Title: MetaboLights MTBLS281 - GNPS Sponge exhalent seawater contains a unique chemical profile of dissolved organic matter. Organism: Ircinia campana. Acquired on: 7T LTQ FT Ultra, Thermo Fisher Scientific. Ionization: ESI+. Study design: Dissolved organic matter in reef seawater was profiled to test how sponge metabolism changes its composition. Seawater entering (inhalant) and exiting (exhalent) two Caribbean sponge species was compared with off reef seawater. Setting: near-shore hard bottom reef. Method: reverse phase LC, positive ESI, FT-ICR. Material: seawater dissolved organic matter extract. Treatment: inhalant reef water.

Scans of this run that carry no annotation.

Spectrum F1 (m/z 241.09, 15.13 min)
m/z 179.0627:36,181.1988:2,195.0302:6,197.0124:2,199.0540:3,205.0817:7,211.0010:3,213.1266:3,223.0534:100,223.9905:2

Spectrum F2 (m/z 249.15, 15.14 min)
m/z 175.0452:6,189.0034:8,192.9663:4,203.1129:14,205.0203:3,207.1165:5,213.0799:6,221.0109:8,231.0288:100,231.9073:5

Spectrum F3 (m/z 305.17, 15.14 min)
m/z 205.0789:14,217.0580:4,243.1575:4,245.0814:9,259.1353:14,269.0742:14,277.1669:7,286.2479:7,287.0523:100,288.0692:6

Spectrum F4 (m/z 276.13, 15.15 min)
m/z 215.0854:25,216.0998:18,220.0824:10,230.1257:21,231.9349:6,234.1965:17,248.0440:6,257.3245:7,258.0702:100,259.1154:13

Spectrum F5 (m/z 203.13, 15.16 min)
m/z 119.1489:1,142.9296:2,147.0927:6,157.0246:5,159.0900:3,161.0063:10,172.9294:4,175.0010:18,184.9761:100,185.8238:3

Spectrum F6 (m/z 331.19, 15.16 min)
m/z 227.1279:4,231.0888:6,267.1742:5,271.1625:9,285.0829:18,289.1408:4,295.0714:13,301.2445:4,303.3131:6,313.0812:100

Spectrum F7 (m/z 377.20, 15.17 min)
m/z 249.1586:5,317.1863:5,331.1612:15,332.1234:9,332.9975:5,341.1410:20,347.1312:14,358.2864:12,359.0902:100,360.0804:12

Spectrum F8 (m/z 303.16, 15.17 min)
m/z 219.0500:6,229.0772:6,239.1621:6,243.1116:9,257.1250:21,259.1184:11,261.0881:9,267.0331:13,275.1578:7,285.1071:100

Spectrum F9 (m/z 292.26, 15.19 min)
m/z 219.1784:100,232.0215:3,246.1256:9,247.1973:8,248.2253:5,249.0732:3,250.0888:5,260.1235:4,274.0762:44,274.9796:15

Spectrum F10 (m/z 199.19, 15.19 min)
m/z 107.9351:6,111.0168:6,124.9273:6,148.9771:6,153.0273:10,157.0547:9,157.8475:13,163.0447:11,171.0433:20,181.0116:100

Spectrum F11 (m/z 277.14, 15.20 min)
m/z 137.9240:9,216.9935:10,230.9608:21,232.0723:6,233.0647:7,235.1571:13,241.0590:10,249.1424:14,259.0446:100,260.1947:5

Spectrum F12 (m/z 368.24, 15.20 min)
m/z 305.1912:13,322.0493:10,323.0796:35,324.0832:7,325.1647:8,332.1724:18,333.0077:19,338.9230:8,350.0328:86,351.0169:100

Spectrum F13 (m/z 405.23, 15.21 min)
m/z 341.1612:8,343.1020:5,345.0515:10,346.3114:7,359.0290:18,360.1620:6,361.2409:8,369.1478:18,387.1638:100,388.1145:6

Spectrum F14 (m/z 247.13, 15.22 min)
m/z 173.0388:4,187.0739:11,201.0591:24,202.1234:4,203.0119:6,204.9932:10,211.1038:5,219.0814:13,229.1303:100,230.1171:5

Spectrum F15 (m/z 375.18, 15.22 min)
m/z 311.1402:7,313.1867:7,315.1538:6,329.1464:17,330.1121:10,331.1750:7,339.1384:18,356.2003:27,357.1144:100,358.1149:6

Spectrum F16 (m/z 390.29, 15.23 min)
m/z 236.1691:42,326.1023:6,344.1644:16,345.1105:23,346.2497:6,354.1618:7,355.1235:6,360.0580:6,372.1698:100,373.1198:19

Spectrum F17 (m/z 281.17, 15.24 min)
m/z 167.2109:8,221.1619:5,234.9841:16,237.1379:4,239.0383:5,245.1847:13,251.1588:8,253.0215:7,263.0543:100,264.0996:5

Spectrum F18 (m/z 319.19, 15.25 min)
m/z 231.0876:9,255.2631:6,257.1714:4,258.9731:7,261.1053:3,273.0647:11,275.0496:3,277.1838:3,283.1483:17,301.0894:100

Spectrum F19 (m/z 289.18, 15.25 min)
m/z 225.1426:6,229.1781:7,243.0405:25,245.0741:6,247.1172:11,253.1200:12,259.1868:8,261.0627:15,271.0509:100,272.1447:7

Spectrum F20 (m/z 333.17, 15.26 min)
m/z 269.0227:5,273.1263:5,279.0326:4,287.1123:12,289.1891:5,291.0325:4,297.0723:12,303.1887:4,315.1295:100,316.1357:4

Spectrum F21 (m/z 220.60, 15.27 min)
m/z 135.0532:21,149.0655:16,164.9640:8,175.0290:15,178.0981:9,178.9747:11,192.0793:13,201.9856:47,203.0513:100,204.2335:14

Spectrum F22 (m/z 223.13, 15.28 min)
m/z 138.9923:13,148.9328:7,163.0367:25,165.1345:10,167.1094:9,177.0220:25,178.9910:8,181.2162:7,195.0810:12,205.0497:100

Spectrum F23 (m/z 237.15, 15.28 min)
m/z 153.0208:5,159.1222:6,173.1196:7,176.9776:11,191.0490:17,193.0803:4,195.0156:9,201.0768:9,209.1534:9,219.0346:100

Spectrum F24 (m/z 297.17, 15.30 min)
m/z 191.0948:4,209.1261:7,237.2439:5,251.0388:20,255.1144:6,261.0680:13,266.9684:5,269.2482:6,279.0920:100,280.1479:8

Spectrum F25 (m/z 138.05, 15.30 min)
m/z 55.9449:2,67.0312:2,95.0272:3,95.9480:100,110.0637:63,110.9060:13,119.8849:30,121.0344:14

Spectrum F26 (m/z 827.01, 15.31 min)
m/z 463.3931:14,644.6842:11,760.4624:14,763.2928:13,780.9219:22,783.4016:15,791.2610:26,807.4084:13,808.2949:85,809.1700:100

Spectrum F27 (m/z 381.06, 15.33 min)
m/z 234.9855:10,317.0758:3,335.0200:10,337.1051:2,345.0620:12,351.2062:4,353.1605:3,362.1860:7,362.9265:100,364.2219:5

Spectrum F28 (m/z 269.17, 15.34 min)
m/z 166.9896:5,209.1523:5,211.0711:9,223.1572:11,224.1014:3,233.1651:10,239.1415:6,241.1049:9,251.0706:100,252.1146:6

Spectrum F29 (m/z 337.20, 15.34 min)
m/z 263.1537:5,273.1967:6,277.1259:5,291.1436:11,293.0737:8,295.1351:5,301.1846:16,307.1548:6,319.0941:100,320.1445:7

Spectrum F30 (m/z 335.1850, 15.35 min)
m/z 271.2193:5,273.1537:5,275.1671:5,281.0438:7,289.1316:14,291.1487:5,293.2169:4,299.0707:18,307.0983:7,317.1663:100

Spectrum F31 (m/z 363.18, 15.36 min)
m/z 299.1146:6,303.2076:5,317.1386:13,318.2701:7,326.2025:10,327.1752:9,333.0339:4,344.2111:96,345.1194:100,346.1519:8

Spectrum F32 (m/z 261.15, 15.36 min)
m/z 146.9462:22,186.8895:5,201.0716:22,205.1138:7,215.0348:22,217.2768:5,218.9834:14,225.1300:5,233.0013:14,243.0745:100

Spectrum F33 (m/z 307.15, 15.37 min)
m/z 243.0444:6,247.1792:7,261.1083:18,262.0437:4,271.0670:11,277.0083:5,278.9957:5,288.1688:5,289.1066:100,290.1675:5

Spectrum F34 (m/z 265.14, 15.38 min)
m/z 201.0630:6,205.0509:15,209.0554:4,219.0381:24,221.1137:5,223.0171:4,229.1405:6,237.0722:13,247.0547:100,248.0482:5

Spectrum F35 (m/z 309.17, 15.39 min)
m/z 245.2053:5,249.0601:5,263.0118:16,264.1441:5,265.0039:4,267.0984:5,273.1971:10,281.1180:8,290.1311:7,291.1273:100

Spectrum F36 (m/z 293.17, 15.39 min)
m/z 219.1456:19,220.1393:12,231.1499:4,233.0557:7,247.0286:15,250.9800:8,257.1052:11,265.1585:8,275.0389:100,276.0679:5

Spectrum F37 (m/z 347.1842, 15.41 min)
m/z 283.1962:4,285.1046:5,287.1072:4,301.0567:15,302.1754:4,303.0714:4,311.0889:16,319.0867:4,329.0837:100,330.1571:6

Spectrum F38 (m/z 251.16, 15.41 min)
m/z 175.0221:5,177.0124:4,187.0345:6,191.0908:12,205.0459:19,209.1062:5,215.2226:12,221.1101:5,223.2149:8,233.0440:100

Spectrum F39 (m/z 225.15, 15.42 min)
m/z 108.9622:13,147.1142:8,161.0048:9,163.1015:9,165.1489:25,178.9978:21,183.0343:9,189.1364:30,197.1160:14,207.0072:100

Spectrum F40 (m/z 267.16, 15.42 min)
m/z 203.1240:5,205.0630:3,207.0815:12,221.0438:14,222.9705:3,225.0535:5,231.0940:14,239.1202:8,249.0286:100,250.1215:5

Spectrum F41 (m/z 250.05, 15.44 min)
m/z 104.9988:100,180.1692:10,189.1326:11,203.1044:17,204.1198:14,205.0394:13,213.1723:8,222.0980:7,231.0568:75,231.9827:70

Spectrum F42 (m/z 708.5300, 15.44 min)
m/z 397.4753:21,644.3692:13,646.9855:11,663.7392:16,664.3054:28,677.2597:13,678.2136:24,689.7173:42,690.2996:100,691.2307:40

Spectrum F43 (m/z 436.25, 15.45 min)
m/z 372.3495:7,373.2056:18,390.1599:26,391.0594:45,400.0987:13,400.7044:14,401.2595:38,418.2009:100,419.1006:94,427.3051:8

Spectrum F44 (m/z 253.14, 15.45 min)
m/z 191.1649:4,192.9825:10,196.9706:5,207.1040:20,211.0283:10,217.0350:9,225.1538:11,233.9952:6,235.0292:100,235.9419:5

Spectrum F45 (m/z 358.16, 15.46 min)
m/z 284.1391:3,311.2145:3,312.1602:6,313.1059:8,314.0633:4,322.3314:5,323.0913:100,339.1416:13,340.1602:33,341.1139:10

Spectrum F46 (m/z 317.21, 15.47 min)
m/z 239.1630:3,243.0773:5,253.1783:4,255.1673:4,257.0820:6,271.1019:15,273.0638:8,281.1284:17,289.1907:17,299.0414:100

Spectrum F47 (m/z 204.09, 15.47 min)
m/z 125.9402:57,138.1128:8,143.9727:4,157.9382:4,162.1160:6,162.9932:4,167.9392:32,176.0576:10,185.9757:100,187.2192:3

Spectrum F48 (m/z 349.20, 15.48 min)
m/z 285.1298:5,289.1491:9,301.2115:4,303.1758:13,304.0081:5,307.2553:4,313.1342:16,321.0282:5,331.1623:100,332.0264:7

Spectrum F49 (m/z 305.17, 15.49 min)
m/z 241.1778:7,243.1318:5,245.0725:8,259.0301:19,263.1374:7,269.1427:12,277.0652:5,286.2725:6,287.0583:100,288.1667:6

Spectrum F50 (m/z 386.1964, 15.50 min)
m/z 280.3326:4,301.1950:4,323.0800:100,340.1890:11,341.1610:8,342.1709:17,350.1599:5,350.9817:7,368.1338:88,369.1739:8

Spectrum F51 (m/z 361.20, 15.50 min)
m/z 297.0963:8,301.1406:6,315.1495:12,317.0450:7,325.0532:13,331.0080:6,333.2691:4,342.2470:14,343.1033:100,344.0729:9

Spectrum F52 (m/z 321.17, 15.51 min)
m/z 257.0616:7,261.2105:9,265.0955:5,275.0955:19,277.1028:8,285.2292:20,291.1183:6,293.1196:8,303.0370:100,304.0993:5

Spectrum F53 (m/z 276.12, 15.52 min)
m/z 186.1625:7,216.1620:14,230.2020:23,232.1212:11,234.0256:13,248.0469:27,248.9746:6,257.0662:12,258.1044:100,259.0322:39

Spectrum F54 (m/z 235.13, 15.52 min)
m/z 161.0542:6,171.0143:4,175.0856:10,177.0523:100,179.0072:15,189.0945:23,192.9660:6,199.0301:6,206.9768:7,217.0723:63

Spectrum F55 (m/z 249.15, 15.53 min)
m/z 161.0548:6,175.0024:10,187.0436:5,189.0945:14,190.9767:5,193.1119:6,203.0639:28,213.0595:7,220.9481:8,231.0949:100

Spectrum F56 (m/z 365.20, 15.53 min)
m/z 301.1740:5,305.1953:6,319.1049:18,320.0311:5,328.9377:11,335.2158:6,337.2761:8,346.2622:13,347.1031:100,348.1693:16

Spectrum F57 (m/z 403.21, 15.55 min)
m/z 329.1917:4,343.3009:7,357.0159:26,358.1216:5,359.0632:6,367.1853:19,373.2761:4,375.2253:3,385.1006:100,386.2439:4

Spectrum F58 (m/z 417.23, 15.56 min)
m/z 317.2114:6,345.1262:5,354.9944:7,357.2718:6,371.1227:13,373.1660:5,381.1245:23,387.2203:8,399.1110:100,400.1519:12

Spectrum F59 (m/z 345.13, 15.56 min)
m/z 245.0838:22,283.0975:5,285.1269:51,299.1754:20,301.1497:6,309.0725:17,315.1782:7,317.1806:15,326.2041:6,327.0313:100

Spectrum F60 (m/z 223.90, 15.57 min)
m/z 163.0722:28,165.0159:20,176.9519:20,178.0863:17,180.1477:30,180.9492:25,182.9823:15,195.1702:15,205.0451:100,206.0886:71

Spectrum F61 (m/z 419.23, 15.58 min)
m/z 355.0952:4,359.1862:5,371.3111:4,373.0692:14,374.2508:7,383.1300:11,389.0715:3,391.0401:5,401.0260:100,402.0678:6

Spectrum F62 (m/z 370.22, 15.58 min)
m/z 218.1093:4,307.0834:7,310.1905:100,324.2144:22,325.0992:10,334.1455:6,335.1638:6,351.1958:8,352.1909:49,353.0789:39

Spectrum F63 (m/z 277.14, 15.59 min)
m/z 199.0396:5,217.1372:16,219.1196:7,231.1770:17,233.0012:7,234.9871:14,241.0231:9,249.1162:9,259.0725:100,259.9806:6

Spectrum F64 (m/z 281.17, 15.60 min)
m/z 167.0141:12,185.0647:8,203.2102:6,221.0991:10,235.2004:16,245.0863:15,249.0404:9,251.0681:13,253.0884:10,263.0835:100

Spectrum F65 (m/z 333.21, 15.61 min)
m/z 259.0327:3,269.0837:9,273.0232:7,279.0544:7,287.1594:10,289.2066:4,297.0815:17,305.1493:4,315.1140:100,316.1113:5

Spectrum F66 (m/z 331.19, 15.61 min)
m/z 257.0183:4,267.2394:4,271.1984:6,275.1431:5,285.1249:17,287.2655:4,295.0731:10,303.1410:5,313.0985:100,314.0513:3

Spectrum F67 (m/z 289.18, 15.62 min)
m/z 205.1071:5,218.9894:7,229.1907:10,231.1398:15,233.0388:6,243.0886:13,247.0816:8,253.1646:8,261.1608:6,271.1534:100

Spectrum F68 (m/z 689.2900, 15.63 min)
m/z 625.1163:15,642.2719:13,644.9608:12,646.3365:21,653.3029:34,659.0471:32,661.1489:13,670.2455:41,671.2313:100,680.2150:16

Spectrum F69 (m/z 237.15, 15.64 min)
m/z 159.0119:8,173.1029:11,175.0765:13,177.0637:11,183.0496:7,191.1098:35,195.0685:13,201.1347:11,209.0493:8,219.1249:100

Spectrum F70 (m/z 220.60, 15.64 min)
m/z 161.0589:12,175.0335:14,177.0626:6,177.9693:16,179.0957:12,192.0661:17,193.0897:15,202.0880:45,203.0436:100,204.2253:6

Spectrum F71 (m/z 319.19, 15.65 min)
m/z 255.0599:7,257.0976:4,259.1741:10,265.0804:5,273.0136:19,275.0552:7,283.1900:13,291.1821:5,301.0753:100,302.0144:4

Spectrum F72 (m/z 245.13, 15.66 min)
m/z 171.0219:2,185.1370:3,187.2144:2,189.0906:33,199.1032:6,200.9973:3,203.1056:100,209.1456:2,217.0603:9,227.0102:35

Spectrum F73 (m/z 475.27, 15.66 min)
m/z 387.2769:6,413.1960:4,421.3039:4,429.0894:13,430.1498:7,431.3365:6,439.2178:21,456.1160:14,457.0601:100,458.1595:12

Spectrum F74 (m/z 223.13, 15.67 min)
m/z 135.0992:20,139.1042:8,149.0464:6,162.9818:23,165.0695:7,176.9711:31,179.0382:6,180.9602:14,194.9847:15,204.9991:100

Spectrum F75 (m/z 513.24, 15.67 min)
m/z 449.1713:9,452.8620:5,467.3059:10,469.1149:7,477.1597:16,478.1299:5,485.2594:5,494.3539:6,495.1172:100,496.2381:13

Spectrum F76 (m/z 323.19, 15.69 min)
m/z 249.0558:5,261.0639:6,263.1479:10,277.0919:21,278.9816:7,281.0094:6,287.1591:22,294.9926:8,305.1237:100,306.1558:13

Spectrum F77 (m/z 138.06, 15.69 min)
m/z 59.9952:2,69.0627:4,82.0291:10,94.8584:2,95.9156:100,106.0655:5,107.9424:2,109.8944:31,110.9463:3,119.9269:35

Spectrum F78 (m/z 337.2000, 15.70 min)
m/z 235.0125:7,254.9768:6,259.1429:7,273.1263:7,277.1548:5,291.0853:16,301.2061:24,309.1624:7,319.1176:100,320.1284:14

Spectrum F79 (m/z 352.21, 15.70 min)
m/z 289.0974:8,306.1496:12,307.1736:36,308.2013:14,316.1470:10,323.1395:9,324.1362:9,325.0428:8,334.1271:100,335.1020:62

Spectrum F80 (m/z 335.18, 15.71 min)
m/z 197.1673:4,271.1628:7,275.0279:5,281.2318:7,287.2397:4,289.0573:16,299.1091:15,307.0234:5,317.0516:100,317.9973:8

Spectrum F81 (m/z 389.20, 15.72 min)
m/z 309.0626:9,311.2903:6,315.1957:7,325.0944:9,329.2807:10,335.1344:6,343.1400:19,353.1579:15,371.0711:100,372.1685:6

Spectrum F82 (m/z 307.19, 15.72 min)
m/z 233.0615:6,243.0148:7,245.0683:5,247.0475:6,251.0536:18,261.0968:16,271.0527:16,288.2281:7,289.0919:100,290.2242:7

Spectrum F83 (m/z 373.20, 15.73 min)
m/z 295.0962:4,309.1541:7,313.1348:6,327.2008:12,329.1172:5,337.2040:14,345.1152:8,354.2358:6,355.0822:100,356.1304:12

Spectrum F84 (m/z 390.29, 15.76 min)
m/z 144.0649:6,229.2513:15,236.1876:74,326.2761:6,327.1610:6,344.1778:14,345.0692:20,354.1935:11,372.1152:100,373.0164:20

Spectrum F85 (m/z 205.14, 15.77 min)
m/z 86.9370:100,126.9250:9,133.0681:5,145.0952:10,149.0099:8,159.1011:27,163.0303:24,169.0523:12,177.0422:32,187.0714:78

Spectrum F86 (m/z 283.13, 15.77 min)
m/z 134.1215:3,223.0668:9,237.0964:30,239.1336:4,241.1426:3,247.0737:5,255.1814:68,264.0386:2,265.0852:100,266.1512:4

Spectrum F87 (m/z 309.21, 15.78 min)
m/z 231.1718:4,249.0955:5,263.0315:13,263.9422:4,272.9990:16,277.0117:5,279.0163:5,281.1804:9,291.0149:100,292.1074:4

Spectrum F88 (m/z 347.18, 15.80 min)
m/z 273.1676:4,283.2925:8,287.1864:10,301.0894:19,302.1047:8,311.1378:16,317.0509:5,319.1604:5,329.1099:100,330.0779:6

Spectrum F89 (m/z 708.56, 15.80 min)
m/z 392.9679:9,490.5222:10,513.1687:8,580.1880:8,591.0965:8,672.2079:19,678.2239:12,690.0277:100,691.1014:66,700.0079:16

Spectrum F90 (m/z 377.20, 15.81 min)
m/z 233.0339:4,315.1615:6,317.2593:5,331.1007:14,332.2604:5,340.3518:5,341.0255:15,358.1574:20,359.0671:100,360.1557:12

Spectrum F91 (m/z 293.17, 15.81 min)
m/z 219.1040:11,220.2109:9,229.2448:5,233.1878:8,237.1532:4,247.0797:16,251.1489:6,257.0826:12,265.1961:5,275.0031:100

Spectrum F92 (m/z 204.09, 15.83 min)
m/z 83.9363:3,125.9511:51,138.0766:12,144.1449:6,158.0923:4,160.0448:4,162.1055:4,167.9869:34,176.0604:8,186.0394:100

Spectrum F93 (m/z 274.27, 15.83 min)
m/z 105.9055:6,214.2085:6,215.9545:7,228.2104:6,232.0980:8,244.8972:5,246.0755:14,256.1858:100,257.1377:15,274.2709:73

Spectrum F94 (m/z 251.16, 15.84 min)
m/z 176.8987:5,187.0826:9,191.0382:9,195.0114:4,205.1361:17,206.9848:7,209.0828:8,215.0797:12,222.9987:6,233.0967:100

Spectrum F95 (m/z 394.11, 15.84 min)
m/z 314.0140:100,330.0634:11,337.9876:16,340.0797:10,347.9984:83,349.1706:20,350.1772:18,375.2332:14,376.1283:75,377.0723:21

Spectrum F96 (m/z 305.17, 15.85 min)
m/z 205.1457:8,231.1700:4,245.0562:11,247.0718:7,258.9769:15,261.1499:5,263.0946:15,269.1074:11,277.1889:6,287.0608:100

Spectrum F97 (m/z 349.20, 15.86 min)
m/z 285.2274:7,303.1591:14,305.2581:6,307.0647:4,313.1194:22,319.0444:7,321.0276:6,330.1273:6,331.0316:100,332.0960:8

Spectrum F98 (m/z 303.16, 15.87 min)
m/z 219.1376:4,225.1555:6,243.2263:12,246.9723:4,257.1400:18,259.1241:5,261.0941:5,267.1512:13,275.1684:9,285.1546:100

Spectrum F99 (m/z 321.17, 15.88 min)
m/z 242.9968:4,247.0390:4,257.0157:4,261.1924:4,275.1699:11,279.2141:4,285.0981:13,291.1747:5,293.2767:5,303.0944:100

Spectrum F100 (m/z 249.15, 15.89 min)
m/z 175.0140:7,185.1906:7,187.0062:7,189.0066:11,191.0960:6,203.1347:26,207.0236:6,213.1561:15,220.9535:7,231.0403:100
